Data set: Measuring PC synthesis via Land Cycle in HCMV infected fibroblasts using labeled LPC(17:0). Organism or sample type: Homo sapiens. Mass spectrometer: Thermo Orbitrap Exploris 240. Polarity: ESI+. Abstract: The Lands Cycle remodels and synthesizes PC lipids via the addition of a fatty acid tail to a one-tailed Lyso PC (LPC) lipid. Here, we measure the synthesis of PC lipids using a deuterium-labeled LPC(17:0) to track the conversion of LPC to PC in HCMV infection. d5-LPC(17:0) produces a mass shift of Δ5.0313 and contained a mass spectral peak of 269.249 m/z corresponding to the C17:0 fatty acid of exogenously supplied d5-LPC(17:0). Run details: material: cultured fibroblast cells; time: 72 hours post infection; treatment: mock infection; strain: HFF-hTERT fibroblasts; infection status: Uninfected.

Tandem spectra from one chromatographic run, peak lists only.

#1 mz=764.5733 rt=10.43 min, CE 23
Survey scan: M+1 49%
85.101  429 / 102.128  10000 / 202.089  490 / 491.370  557 / 607.391  2025 / 663.452  2639

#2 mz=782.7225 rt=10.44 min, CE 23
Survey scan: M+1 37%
102.128  10000 / 184.073  8797 / 202.089  3590 / 228.967  4502 / 490.855  1770 / 599.501  3126 / 695.091  1627 / 723.491  7216

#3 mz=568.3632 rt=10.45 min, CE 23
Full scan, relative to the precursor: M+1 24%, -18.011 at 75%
100.918  4213 / 108.848  4525 / 140.968  4289 / 149.812  5385 / 202.089  10000 / 256.737  4815

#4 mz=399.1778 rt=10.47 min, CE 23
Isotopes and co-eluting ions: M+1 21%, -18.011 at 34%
57.070  51 / 116.107  82 / 134.117  148 / 380.352  68 / 381.356  71 / 399.177  10000

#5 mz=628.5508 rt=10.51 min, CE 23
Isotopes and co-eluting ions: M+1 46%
86.884  2130 / 87.047  1906 / 111.004  2080 / 120.059  1964 / 149.955  1956 / 172.181  1992 / 202.078  10000 / 385.253  2004

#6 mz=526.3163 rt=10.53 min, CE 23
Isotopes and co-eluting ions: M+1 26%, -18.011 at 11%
65.043  4265 / 113.098  4363 / 133.086  4624 / 218.026  3899 / 265.916  4023 / 327.201  5752 / 441.225  10000 / 451.806  4453

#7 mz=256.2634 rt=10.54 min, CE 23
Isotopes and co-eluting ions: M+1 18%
256.263  10000

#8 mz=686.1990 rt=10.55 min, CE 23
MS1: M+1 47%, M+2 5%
73.047  605 / 157.017  607 / 221.084  1114 / 225.043  750 / 239.095  1201 / 295.102  806 / 341.017  667 / 343.016  762 / 349.742  558 / 355.070  3413 / 356.071  1995 / 357.066  2827 / 359.029  2291 / 360.030  1112 / 361.026  2245 / 429.088  3079 / 430.089  4519 / 431.086  10000 / 487.788  601 / 491.054  697 / 542.373  635 / 561.695  638 / 644.594  640 / 645.263  588 / 686.203  1600

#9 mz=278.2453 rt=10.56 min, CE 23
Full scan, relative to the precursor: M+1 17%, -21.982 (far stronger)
85.082  1146 / 97.074  1199 / 278.245  10000

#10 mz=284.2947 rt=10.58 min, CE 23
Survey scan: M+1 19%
284.294  10000

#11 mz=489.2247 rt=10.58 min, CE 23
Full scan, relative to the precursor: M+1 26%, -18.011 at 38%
173.918  84 / 175.925  86 / 202.089  143 / 228.969  134 / 262.902  75 / 320.733  102 / 377.189  206 / 400.984  123 / 433.251  297 / 489.225  10000

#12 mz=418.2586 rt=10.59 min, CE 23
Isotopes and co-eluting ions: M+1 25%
70.002  4237 / 104.913  4443 / 148.891  4962 / 155.000  4326 / 175.170  5158 / 190.969  4558 / 228.963  10000 / 381.082  5679

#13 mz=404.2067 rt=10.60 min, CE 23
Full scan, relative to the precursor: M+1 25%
111.062  10000 / 118.991  9834 / 236.277  9609 / 308.091  8955

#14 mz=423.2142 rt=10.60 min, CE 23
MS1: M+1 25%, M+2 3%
89.060  92 / 101.110  88 / 129.023  95 / 133.086  106 / 228.970  191 / 344.690  114 / 423.214  10000

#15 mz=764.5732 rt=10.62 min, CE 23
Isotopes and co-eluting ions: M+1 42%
102.128  10000 / 491.372  474 / 493.426  676 / 547.475  433 / 551.332  427 / 607.390  1793 / 663.453  2505

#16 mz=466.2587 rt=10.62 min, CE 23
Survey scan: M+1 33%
54.076  4743 / 74.102  4687 / 79.872  5886 / 165.878  5088 / 202.089  10000 / 249.118  5223 / 250.791  5148 / 351.925  5274 / 394.466  5482

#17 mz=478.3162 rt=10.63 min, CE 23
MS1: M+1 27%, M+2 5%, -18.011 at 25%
52.983  6724 / 110.889  8223 / 194.033  7505 / 228.969  10000 / 374.941  5908 / 378.396  6592 / 381.882  6855

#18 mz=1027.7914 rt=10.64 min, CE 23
201.071  1074 / 223.065  1284 / 281.051  2448 / 290.967  1301 / 299.062  2905 / 321.231  1206 / 342.019  1284 / 355.070  10000 / 356.072  4277 / 357.068  1349 / 359.028  2500 / 371.101  5068 / 429.088  3472 / 430.090  3169 / 445.121  1520 / 644.603  1148 / 701.886  1344 / 714.200  1166 / 807.561  1262

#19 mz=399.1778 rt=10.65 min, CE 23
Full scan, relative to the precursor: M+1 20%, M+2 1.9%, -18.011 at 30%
57.070  66 / 81.070  65 / 116.107  105 / 134.118  141 / 380.352  71 / 381.355  64 / 399.177  10000

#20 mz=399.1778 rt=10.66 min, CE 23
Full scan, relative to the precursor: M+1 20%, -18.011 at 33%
133.053  4373 / 134.118  8633 / 182.236  4907 / 184.067  5454 / 228.960  7451 / 228.973  7427 / 243.761  4790 / 376.384  5298 / 399.178  10000

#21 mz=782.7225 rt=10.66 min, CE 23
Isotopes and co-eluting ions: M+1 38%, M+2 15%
102.128  10000 / 141.961  1600 / 152.163  1516 / 184.074  4326 / 411.050  1689 / 599.501  4080 / 723.493  7822

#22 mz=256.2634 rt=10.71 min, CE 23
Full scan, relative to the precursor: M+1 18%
256.263  10000

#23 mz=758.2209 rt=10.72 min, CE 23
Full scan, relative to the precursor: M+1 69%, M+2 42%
149.045  1268 / 184.073  4724 / 202.089  740 / 221.084  1754 / 225.043  698 / 228.963  633 / 239.095  1654 / 281.051  4397 / 295.103  617 / 299.062  10000 / 341.019  1010 / 355.070  4146 / 359.028  3911 / 415.036  4299 / 429.088  5737 / 503.107  5522 / 520.490  402

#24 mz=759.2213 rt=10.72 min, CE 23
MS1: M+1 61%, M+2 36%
94.855  680 / 103.974  672 / 139.069  687 / 149.044  762 / 167.056  659 / 184.073  10000 / 202.089  1138 / 221.084  1481 / 225.043  984 / 228.960  1329 / 228.974  1359 / 239.095  853 / 281.051  3153 / 282.050  1343 / 299.062  5235 / 300.062  3792 / 342.018  865 / 355.070  2467 / 356.070  2513 / 359.029  2330 / 360.029  1446 / 415.036  3157 / 416.038  2959 / 429.088  2178 / 430.089  2838 / 503.107  1328 / 504.108  2981 / 759.226  684

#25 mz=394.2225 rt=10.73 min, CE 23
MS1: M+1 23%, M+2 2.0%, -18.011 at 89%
66.081  5284 / 104.106  5474 / 140.182  7427 / 158.835  6750 / 228.969  10000 / 231.925  6974 / 304.923  6053 / 341.679  6175

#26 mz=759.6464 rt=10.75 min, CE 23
149.045  116 / 184.073  1792 / 202.078  263 / 221.084  119 / 225.043  80 / 228.961  92 / 239.096  162 / 281.051  300 / 282.052  111 / 299.062  565 / 300.062  320 / 341.019  93 / 355.071  211 / 356.070  225 / 359.029  198 / 360.030  102 / 415.036  165 / 416.036  263 / 429.089  226 / 430.090  247 / 431.086  156 / 503.107  141 / 504.107  283 / 505.107  105 / 759.646  10000

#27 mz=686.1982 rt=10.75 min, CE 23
73.047  723 / 105.030  551 / 202.077  3542 / 203.084  581 / 221.084  1132 / 225.044  859 / 239.095  1809 / 240.097  619 / 304.941  609 / 341.018  841 / 343.015  652 / 355.070  2820 / 356.071  1085 / 357.068  3015 / 359.029  1901 / 360.029  1393 / 361.027  2473 / 429.088  5103 / 430.088  3765 / 431.087  10000 / 643.585  714 / 643.837  716 / 686.203  782

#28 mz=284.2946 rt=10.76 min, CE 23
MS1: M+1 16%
284.294  10000

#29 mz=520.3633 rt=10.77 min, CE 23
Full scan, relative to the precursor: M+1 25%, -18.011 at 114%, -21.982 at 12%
114.861  1575 / 202.078  10000 / 210.935  1536 / 224.981  1561 / 228.959  2771 / 228.973  3032 / 342.865  1465 / 351.751  1603 / 479.044  1676

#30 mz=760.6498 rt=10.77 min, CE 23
184.073  10000 / 202.078  681 / 299.062  848 / 431.088  509 / 760.653  7554

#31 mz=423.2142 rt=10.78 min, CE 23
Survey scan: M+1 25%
89.060  144 / 93.004  90 / 192.152  110 / 228.963  135 / 324.975  108 / 393.242  91 / 423.214  10000

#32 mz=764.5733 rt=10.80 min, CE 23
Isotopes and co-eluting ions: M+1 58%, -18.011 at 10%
102.128  10000 / 228.963  433 / 491.373  556 / 607.388  1444 / 663.450  2037

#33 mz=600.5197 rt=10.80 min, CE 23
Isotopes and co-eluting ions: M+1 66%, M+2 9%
117.981  7389 / 133.086  10000 / 138.971  8821 / 142.187  9458

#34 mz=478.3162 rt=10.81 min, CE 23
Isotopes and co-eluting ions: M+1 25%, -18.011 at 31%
143.013  5967 / 166.021  5459 / 217.983  6235 / 228.968  10000 / 265.802  5742 / 301.237  5693

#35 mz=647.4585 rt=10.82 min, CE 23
113.851  125 / 175.848  133 / 277.302  137 / 405.845  134 / 407.485  135 / 600.836  134 / 647.457  10000

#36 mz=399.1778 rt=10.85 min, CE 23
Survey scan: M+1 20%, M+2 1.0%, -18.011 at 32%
116.107  130 / 127.112  60 / 134.118  106 / 380.352  58 / 399.177  10000

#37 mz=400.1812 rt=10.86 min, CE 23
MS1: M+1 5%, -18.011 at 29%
97.978  128 / 134.118  222 / 163.992  129 / 170.024  120 / 179.189  112 / 187.806  115 / 381.354  190 / 400.181  10000

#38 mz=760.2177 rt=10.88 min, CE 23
184.073  10000 / 202.089  437 / 221.085  489 / 239.095  439 / 281.053  584 / 299.062  1652 / 300.063  499 / 301.059  875 / 355.070  525 / 357.069  561 / 359.030  473 / 361.027  490 / 429.088  698 / 430.091  406 / 431.087  630 / 505.103  1245

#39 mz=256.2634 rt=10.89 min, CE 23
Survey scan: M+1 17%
256.263  10000

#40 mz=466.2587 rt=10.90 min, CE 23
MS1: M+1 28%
50.541  9405 / 51.681  7713 / 53.600  7864 / 59.441  9168 / 60.409  7746 / 71.335  7698 / 79.749  7387 / 82.666  7557 / 87.415  7670 / 103.391  8880 / 136.809  8190 / 162.662  8785 / 314.557  7817 / 327.513  10000 / 350.097  8445

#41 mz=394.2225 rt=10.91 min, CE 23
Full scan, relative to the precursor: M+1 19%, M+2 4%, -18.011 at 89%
108.088  4783 / 162.965  5048 / 205.236  4671 / 222.933  4532 / 228.963  10000 / 321.208  4870 / 323.829  5433

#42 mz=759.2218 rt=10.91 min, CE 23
140.984  639 / 167.056  621 / 181.953  581 / 184.073  10000 / 221.084  1260 / 239.095  1296 / 281.051  2693 / 282.052  1394 / 295.104  731 / 299.062  4239 / 300.062  2425 / 341.018  867 / 342.016  672 / 355.070  2667 / 356.070  1911 / 359.029  1789 / 360.029  1730 / 401.378  626 / 415.038  2571 / 416.036  3174 / 429.089  2784 / 430.089  3312 / 439.420  546 / 503.106  2011 / 504.107  4352 / 505.112  566 / 593.494  581 / 759.224  744

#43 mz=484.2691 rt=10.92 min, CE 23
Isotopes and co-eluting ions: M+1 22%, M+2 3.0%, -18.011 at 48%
96.865  420 / 107.085  422 / 107.967  422 / 224.743  426 / 228.969  833 / 314.724  496 / 316.969  388 / 328.943  423 / 399.178  972 / 451.048  412 / 467.360  512 / 484.274  10000

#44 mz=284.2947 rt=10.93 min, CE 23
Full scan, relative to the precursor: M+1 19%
284.294  10000

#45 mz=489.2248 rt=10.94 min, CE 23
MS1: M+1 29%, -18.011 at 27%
88.978  100 / 228.970  106 / 377.188  176 / 433.250  267 / 472.365  86 / 489.225  10000

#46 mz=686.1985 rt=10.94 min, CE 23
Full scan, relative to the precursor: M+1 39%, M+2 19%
73.047  656 / 93.050  497 / 101.909  614 / 141.970  612 / 221.084  699 / 239.096  1263 / 260.006  566 / 295.103  784 / 355.070  3704 / 356.071  2003 / 357.068  2822 / 359.028  2056 / 360.029  1087 / 361.026  2893 / 429.088  4521 / 430.090  3523 / 431.086  10000 / 491.053  965 / 625.579  884 / 643.588  951 / 686.201  1718

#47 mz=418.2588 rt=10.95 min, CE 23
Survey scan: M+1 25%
99.137  4489 / 105.103  4818 / 164.206  4124 / 214.859  4596 / 228.966  10000 / 404.708  4801

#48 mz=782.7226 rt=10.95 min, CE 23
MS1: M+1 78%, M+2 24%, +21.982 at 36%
88.979  1927 / 93.963  1716 / 102.128  10000 / 134.009  1570 / 145.109  1705 / 146.982  1998 / 184.074  4517 / 202.089  3201 / 228.967  2119 / 468.088  1798 / 723.489  3328

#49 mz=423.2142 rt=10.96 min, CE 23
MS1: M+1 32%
74.094  101 / 89.060  189 / 123.882  107 / 131.890  102 / 174.987  100 / 228.968  182 / 423.214  10000

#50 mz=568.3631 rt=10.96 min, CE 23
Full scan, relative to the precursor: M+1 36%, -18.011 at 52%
71.921  5423 / 115.041  4949 / 170.885  6675 / 202.089  9598 / 228.968  8758 / 417.737  5132 / 467.308  4959 / 483.272  10000

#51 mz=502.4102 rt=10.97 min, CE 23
79.104  4426 / 281.051  7207 / 297.770  4402 / 299.062  10000 / 415.037  8574 / 433.166  5181
